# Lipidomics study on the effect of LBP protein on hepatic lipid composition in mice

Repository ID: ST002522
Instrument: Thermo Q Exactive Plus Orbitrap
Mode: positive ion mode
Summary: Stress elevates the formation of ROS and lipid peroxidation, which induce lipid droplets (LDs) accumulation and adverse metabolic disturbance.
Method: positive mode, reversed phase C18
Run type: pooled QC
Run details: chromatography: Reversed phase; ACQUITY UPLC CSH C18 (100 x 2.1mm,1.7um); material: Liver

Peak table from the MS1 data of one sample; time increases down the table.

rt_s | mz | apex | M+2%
54 | 239.2244 | 2.7e6 | -
54 | 241.2214 | 9.2e5 | -
57 | 531.3091 | 6.0e6 | -
57 | 514.2825 | 3.2e6 | -
57 | 210.1332 | 1.7e6 | -
57 | 268.1034 | 1.3e6 | -
57 | 417.2448 | 1.2e6 | -
58 | 480.2770 | 8.1e6 | 3
58 | 516.2981 | 7.3e6 | -
58 | 291.0692 | 5.6e6 | -
58 | 641.3133 | 4.3e6 | 10
58 | 250.0929 | 2.1e6 | -
58 | 230.0954 | 1.8e6 | -
58 | 496.2719 | 1.8e6 | -
58 | 244.0787 | 1.5e6 | -
58 | 235.1647 | 1.2e6 | -
58 | 240.0531 | 1.1e6 | -
58 | 229.1543 | 1.1e6 | -
58 | 264.1436 | 1.1e6 | -
58 | 427.1076 | 1.0e6 | -
58 | 365.1046 | 1.0e6 | -
58 | 269.0874 | 9.7e5 | -
58 | 282.1189 | 9.6e5 | -
58 | 515.3140 | 9.1e5 | -
58 | 388.2534 | 8.5e5 | -
59 | 307.0431 | 8.9e6 | 7
59 | 498.2875 | 6.5e6 | 3
59 | 237.1803 | 4.5e6 | -
59 | 462.2663 | 4.4e6 | -
59 | 647.3932 | 3.1e6 | 12
59 | 246.1695 | 1.8e6 | -
59 | 258.1095 | 1.6e6 | -
59 | 248.1487 | 1.5e6 | -
59 | 204.1227 | 1.4e6 | -
59 | 220.1176 | 1.3e6 | -
59 | 295.0655 | 1.2e6 | -
59 | 249.1553 | 1.2e6 | -
59 | 218.1384 | 1.0e6 | -
59 | 663.2953 | 8.9e5 | -
59 | 217.1542 | 8.7e5 | -
60 | 257.1466 | 6.8e6 | 6
60 | 538.2798 | 6.4e6 | 5
60 | 279.2270 | 3.1e6 | -
60 | 221.1855 | 2.6e6 | -
60 | 560.2618 | 1.7e6 | -
60 | 464.2826 | 1.7e6 | -
60 | 219.1698 | 1.2e6 | -
60 | 279.2022 | 1.1e6 | -
60 | 536.2637 | 9.2e5 | -
60 | 232.1164 | 8.5e5 | -
62 | 554.2536 | 3.8e6 | 13
62 | 576.2357 | 1.8e6 | -
62 | 430.3672 | 1.2e6 | -
62 | 205.0966 | 1.1e6 | -
62 | 432.3831 | 8.9e5 | -
62 | 332.9555 | 8.5e5 | -
62 | 280.0913 | 8.5e5 | -
63 | 262.2371 | 8.5e6 | -
63 | 306.2630 | 2.0e6 | -
63 | 269.2006 | 1.6e6 | -
63 | 500.3033 | 1.2e6 | -
63 | 273.1204 | 1.2e6 | -
63 | 210.0497 | 1.1e6 | -
64 | 446.3985 | 2.1e6 | -
64 | 296.0652 | 1.6e6 | -
64 | 402.1781 | 1.1e6 | -
64 | 226.0237 | 1.0e6 | -
66 | 241.9974 | 9.1e5 | -
67 | 203.1499 | 2.1e6 | -
67 | 444.3825 | 2.0e6 | -
67 | 895.7124 | 8.6e5 | -
68 | 290.2681 | 1.5e7 | -
68 | 570.2447 | 4.6e6 | -
68 | 334.2941 | 3.4e6 | -
68 | 428.2176 | 1.1e6 | -
68 | 328.2239 | 1.0e6 | -
68 | 537.4000 | 9.5e5 | -
69 | 265.1111 | 6.2e6 | -
69 | 518.3102 | 3.2e6 | -
69 | 546.3047 | 2.8e6 | -
69 | 376.2582 | 2.4e6 | -
69 | 530.2739 | 2.3e6 | -
69 | 537.2581 | 2.0e6 | -
69 | 449.3477 | 8.9e5 | -
70 | 227.1540 | 1.5e7 | -
70 | 437.1923 | 7.9e6 | -
70 | 393.2850 | 2.7e6 | -
70 | 414.2143 | 1.8e6 | -
70 | 532.2899 | 1.5e6 | -
70 | 518.2737 | 1.0e6 | -
70 | 421.3163 | 9.4e5 | -
72 | 502.3150 | 1.3e7 | 8
72 | 516.3307 | 1.1e7 | 7
72 | 488.2995 | 1.0e7 | -
72 | 477.3788 | 7.8e6 | -
72 | 499.1141 | 2.5e6 | 29
72 | 641.3582 | 2.2e6 | -
72 | 463.3627 | 2.1e6 | -
72 | 211.1224 | 1.9e6 | -
72 | 444.3076 | 1.6e6 | -
72 | 295.1170 | 1.5e6 | -
72 | 580.2888 | 8.8e5 | -
73 | 281.1375 | 4.3e6 | -
73 | 327.0068 | 3.6e6 | -
73 | 406.3516 | 3.4e6 | -
73 | 474.2841 | 2.3e6 | -
73 | 384.3073 | 2.1e6 | -
73 | 679.3151 | 2.1e6 | -
73 | 329.0047 | 1.9e6 | -
73 | 591.0856 | 1.9e6 | -
73 | 846.4396 | 1.2e6 | -
73 | 473.2638 | 1.0e6 | -
74 | 340.2812 | 2.7e6 | -
74 | 688.4772 | 2.5e6 | -
74 | 486.2476 | 1.4e6 | -
74 | 412.3045 | 1.2e6 | -
74 | 770.4586 | 1.0e6 | -
75 | 400.2811 | 6.8e6 | -
75 | 459.2477 | 2.8e6 | -
75 | 355.2621 | 1.8e6 | -
75 | 397.1999 | 1.7e6 | -
75 | 441.1896 | 1.6e6 | -
75 | 593.0834 | 1.1e6 | -
76 | 356.2548 | 9.1e6 | 6
76 | 426.3200 | 4.4e6 | -
76 | 458.2163 | 3.1e6 | -
76 | 373.2727 | 1.7e6 | -
76 | 391.3517 | 1.1e6 | -
76 | 644.4519 | 1.1e6 | -
77 | 244.2631 | 9.7e5 | -
79 | 230.2473 | 6.6e6 | -
79 | 479.1457 | 2.8e6 | -
79 | 258.2786 | 9.7e5 | -
80 | 304.2990 | 5.2e6 | -
80 | 388.3046 | 1.1e6 | -
80 | 893.6966 | 1.0e6 | -
81 | 256.2629 | 2.0e6 | -
81 | 286.3094 | 1.9e6 | -
81 | 288.2889 | 1.2e6 | -
81 | 414.3721 | 1.0e6 | -
81 | 363.2783 | 9.2e5 | -
81 | 433.1766 | 9.1e5 | -
82 | 272.2578 | 3.2e6 | -
82 | 895.7104 | 1.2e6 | -
82 | 604.2786 | 9.5e5 | -
83 | 621.3029 | 1.5e6 | -
83 | 370.2944 | 1.4e6 | -
85 | 580.2786 | 2.4e6 | -
85 | 524.2761 | 2.1e6 | -
85 | 396.3101 | 1.8e6 | -
85 | 428.3874 | 1.4e6 | -
85 | 353.9844 | 1.0e6 | -
85 | 478.2349 | 9.2e5 | -
86 | 384.2865 | 3.3e6 | -
86 | 492.3072 | 2.0e6 | -
86 | 428.3126 | 1.9e6 | -
86 | 368.3127 | 1.6e6 | -
86 | 414.3206 | 1.4e6 | -
86 | 412.3389 | 1.2e6 | -
87 | 390.3567 | 1.3e7 | 2
87 | 556.2786 | 6.4e6 | 9
87 | 500.2762 | 3.5e6 | -
87 | 388.2505 | 1.9e6 | -
87 | 290.2832 | 1.3e6 | -
87 | 412.2504 | 1.2e6 | -
88 | 1173.6264 | 5.0e6 | -
88 | 440.3359 | 3.7e6 | -
88 | 540.3047 | 1.9e6 | -
88 | 434.3830 | 1.8e6 | -
88 | 422.3253 | 1.0e6 | -
89 | 1157.6536 | 4.1e6 | -
89 | 372.3098 | 2.9e6 | -
91 | 468.3075 | 1.0e7 | -
91 | 869.6358 | 3.1e6 | -
91 | 1149.6258 | 2.1e6 | -
91 | 1085.6523 | 1.9e6 | -
91 | 476.2762 | 1.7e6 | -
91 | 1133.6529 | 1.6e6 | -
91 | 298.2731 | 1.3e6 | -
91 | 568.0922 | 1.3e6 | -
92 | 582.2940 | 1.5e7 | 10
92 | 566.3207 | 8.4e6 | -
92 | 279.1581 | 4.3e6 | -
92 | 548.2735 | 3.2e6 | -
92 | 564.2469 | 2.8e6 | -
92 | 258.2784 | 2.1e6 | -
92 | 658.3339 | 2.0e6 | -
92 | 301.2233 | 2.0e6 | -
92 | 509.2860 | 1.7e6 | -
92 | 1115.6025 | 1.5e6 | -
92 | 532.2785 | 1.5e6 | -
92 | 280.2627 | 1.1e6 | -
93 | 1093.6236 | 1.2e7 | -
93 | 1061.6539 | 3.4e6 | -
93 | 484.3829 | 2.7e6 | -
93 | 528.4095 | 2.4e6 | -
93 | 554.3219 | 1.1e6 | -
94 | 385.2725 | 1.1e7 | -
94 | 1051.5767 | 1.0e7 | 21
94 | 568.2707 | 2.0e6 | -
94 | 550.3253 | 1.7e6 | -
94 | 472.3407 | 1.1e6 | -
95 | 1069.6236 | 1.4e7 | 19
95 | 398.3254 | 2.4e6 | -
95 | 360.9764 | 1.7e6 | -
95 | 1019.6077 | 1.6e6 | -
95 | 549.2763 | 1.4e6 | -
95 | 516.3056 | 1.1e6 | -
96 | 1095.6309 | 2.9e6 | -
96 | 440.3569 | 2.4e6 | -
96 | 1109.6534 | 2.1e6 | -
96 | 1037.6545 | 1.9e6 | -
96 | 1014.6580 | 1.8e6 | -
96 | 1125.6260 | 1.6e6 | -
97 | 1045.6235 | 1.7e7 | 21
97 | 301.2286 | 3.7e6 | -
97 | 544.2894 | 3.6e6 | -
97 | 544.3877 | 3.4e6 | -
97 | 358.9788 | 2.9e6 | -
97 | 277.2154 | 1.4e6 | -
97 | 634.3347 | 1.1e6 | -
98 | 1027.5766 | 9.0e6 | -
100 | 396.3308 | 2.1e6 | -
100 | 416.3359 | 2.0e6 | -
100 | 332.3301 | 1.7e6 | -
100 | 352.3047 | 8.9e5 | -
101 | 1021.6238 | 9.3e6 | 20
101 | 361.2726 | 8.1e6 | -
101 | 452.2760 | 6.4e6 | -
101 | 1003.5770 | 5.6e6 | 20
101 | 1013.6557 | 2.4e6 | -
101 | 251.9804 | 1.7e6 | -
101 | 520.5487 | 1.4e6 | -
101 | 408.3939 | 1.1e6 | -
102 | 424.3410 | 1.5e7 | -
102 | 448.3410 | 9.1e6 | -
102 | 997.6233 | 3.5e6 | -
102 | 979.5758 | 2.3e6 | -
102 | 324.3250 | 2.1e6 | -
102 | 520.1197 | 1.5e6 | -
102 | 590.4255 | 1.4e6 | -
102 | 678.4784 | 1.1e6 | -
102 | 540.2472 | 9.7e5 | -
102 | 530.2871 | 9.4e5 | -
103 | 337.2726 | 3.7e6 | -
103 | 303.2310 | 9.6e5 | -
104 | 558.2942 | 1.6e7 | 10
104 | 1043.6058 | 9.6e5 | -
104 | 339.2883 | 9.1e5 | -
105 | 482.3231 | 1.7e7 | -
105 | 571.3577 | 1.2e7 | -
105 | 442.3518 | 5.0e6 | -
105 | 354.3356 | 2.5e6 | -
105 | 467.2761 | 1.6e6 | -
105 | 980.5800 | 1.6e6 | -
105 | 634.4520 | 1.5e6 | -
105 | 511.3018 | 1.2e6 | -
107 | 542.3207 | 1.7e7 | -
107 | 366.3356 | 2.9e6 | -
107 | 529.3112 | 2.8e6 | -
107 | 596.3701 | 1.4e6 | -
107 | 350.3408 | 1.1e6 | -
107 | 608.3106 | 1.0e6 | -
108 | 732.5462 | 1.3e6 | -
109 | 502.3723 | 1.2e6 | -
110 | 300.2888 | 1.5e7 | -
110 | 282.2783 | 1.4e7 | -
110 | 508.3387 | 8.1e6 | -
110 | 592.3369 | 1.3e6 | -
110 | 460.2679 | 1.1e6 | -
111 | 528.3079 | 9.2e6 | -
111 | 418.3880 | 8.4e6 | -
111 | 584.3110 | 2.0e6 | -
111 | 688.5196 | 1.7e6 | -
111 | 384.3937 | 1.6e6 | -
112 | 572.3698 | 7.8e6 | -
112 | 504.3074 | 4.4e6 | -
112 | 644.4938 | 2.5e6 | -
112 | 600.4672 | 1.8e6 | -
112 | 556.4413 | 1.7e6 | -
112 | 284.3303 | 1.4e6 | -
112 | 466.2917 | 1.1e6 | -
114 | 534.2943 | 1.5e7 | 8
114 | 530.3465 | 2.0e6 | -
114 | 825.6673 | 1.8e6 | -
114 | 444.4035 | 1.8e6 | -
114 | 1037.6529 | 1.7e6 | -
114 | 342.3718 | 1.7e6 | -
114 | 371.3257 | 1.4e6 | -
114 | 398.2608 | 1.0e6 | -
115 | 400.3411 | 1.1e7 | -
115 | 1041.6842 | 2.8e6 | -
116 | 1015.6689 | 8.7e6 | -
116 | 400.3771 | 5.6e6 | -
116 | 573.3737 | 2.7e6 | -
116 | 973.6228 | 2.1e6 | -
116 | 980.6202 | 1.3e6 | -
117 | 1013.6526 | 1.2e7 | -
117 | 502.3142 | 4.4e6 | -
117 | 478.3274 | 3.7e6 | -
117 | 496.5352 | 3.6e6 | -
117 | 485.2882 | 3.2e6 | -
117 | 999.6343 | 1.0e6 | -
117 | 309.2413 | 9.6e5 | -
117 | 493.3875 | 9.5e5 | -
118 | 496.2834 | 6.2e6 | -
118 | 1029.6267 | 4.1e6 | 29
118 | 1508.9834 | 2.1e6 | -
118 | 1487.0025 | 1.9e6 | -
118 | 1011.1467 | 1.8e6 | -
118 | 500.3499 | 1.7e6 | -
118 | 1258.8096 | 1.4e6 | -
118 | 1003.6637 | 1.1e6 | -
119 | 247.9142 | 1.8e6 | -
119 | 248.1653 | 1.3e6 | -
119 | 586.3332 | 1.0e6 | -
120 | 496.1323 | 3.3e6 | -
120 | 286.3096 | 1.6e6 | -
120 | 499.3158 | 1.2e6 | -
120 | 444.3106 | 1.1e6 | -
120 | 981.6226 | 1.1e6 | -
120 | 790.5867 | 9.5e5 | -
121 | 1019.6929 | 7.3e6 | -
121 | 512.4140 | 2.3e6 | -
121 | 531.2726 | 2.3e6 | -
121 | 548.2991 | 1.8e6 | -
123 | 356.3512 | 1.6e7 | -
123 | 496.3730 | 1.1e7 | -
123 | 530.3230 | 2.3e6 | -
123 | 301.2244 | 2.1e6 | -
124 | 1402.9058 | 1.7e6 | -
125 | 1043.7019 | 5.1e6 | 19
125 | 529.3975 | 4.2e6 | -
125 | 1020.6945 | 2.1e6 | -
125 | 301.2297 | 1.9e6 | -
126 | 907.5759 | 1.4e7 | 16
126 | 436.2807 | 5.2e6 | -
126 | 476.2736 | 3.0e6 | -
126 | 342.3354 | 1.9e6 | -
126 | 468.3887 | 1.6e6 | -
126 | 594.3763 | 1.2e6 | -
127 | 313.2727 | 4.9e6 | -
127 | 702.5349 | 2.0e6 | -
129 | 975.6391 | 1.2e7 | 20
129 | 560.3100 | 4.6e6 | -
129 | 971.6052 | 2.1e6 | -
129 | 454.2543 | 1.9e6 | -
129 | 998.6249 | 1.0e6 | -
130 | 933.5915 | 1.2e7 | 17
130 | 614.4829 | 3.5e6 | -
130 | 658.5095 | 2.6e6 | -
130 | 462.2964 | 1.9e6 | -
130 | 540.3646 | 1.3e6 | -
130 | 555.4119 | 1.2e6 | -
130 | 444.3668 | 1.1e6 | -
130 | 424.3622 | 1.1e6 | -
130 | 508.3387 | 1.1e6 | -
130 | 646.4067 | 1.0e6 | -
131 | 1001.6551 | 3.1e6 | 17
131 | 314.2761 | 1.4e6 | -
131 | 453.3758 | 1.1e6 | -
131 | 1386.8758 | 9.8e5 | -
131 | 536.2949 | 9.5e5 | -
131 | 380.3360 | 9.4e5 | -
133 | 548.3698 | 1.4e7 | 6
133 | 637.3045 | 8.6e6 | -
133 | 368.3513 | 7.5e6 | -
133 | 959.6071 | 6.3e6 | -
133 | 339.2883 | 2.6e6 | -
133 | 666.4332 | 1.6e6 | -
133 | 324.2888 | 1.3e6 | -
133 | 352.3198 | 9.4e5 | -
134 | 352.3562 | 2.0e6 | -
134 | 452.3728 | 2.0e6 | -
134 | 580.3591 | 1.8e6 | -
136 | 682.3624 | 1.1e7 | -
136 | 738.4242 | 4.0e6 | 15
136 | 570.4559 | 3.5e6 | -
136 | 526.4297 | 3.1e6 | -
136 | 724.4090 | 2.0e6 | -
136 | 659.2865 | 1.5e6 | -
136 | 498.2013 | 1.1e6 | -
136 | 675.2604 | 1.0e6 | -
136 | 328.3200 | 1.0e6 | -
137 | 1005.6859 | 1.0e6 | -
138 | 482.3593 | 1.2e7 | 5
138 | 398.2613 | 2.1e6 | -
138 | 502.3725 | 1.0e6 | -
138 | 420.3097 | 1.0e6 | -
139 | 532.3360 | 7.3e6 | 5
139 | 548.3109 | 2.0e6 | -
139 | 482.4028 | 2.0e6 | -
139 | 504.3409 | 1.5e6 | -
139 | 506.3588 | 1.3e6 | -
139 | 513.3174 | 9.9e5 | -
139 | 280.2626 | 8.6e5 | -
139 | 674.4620 | 8.5e5 | -
139 | 576.3307 | 8.4e5 | -
141 | 506.3233 | 2.6e6 | -
141 | 460.2671 | 1.2e6 | -
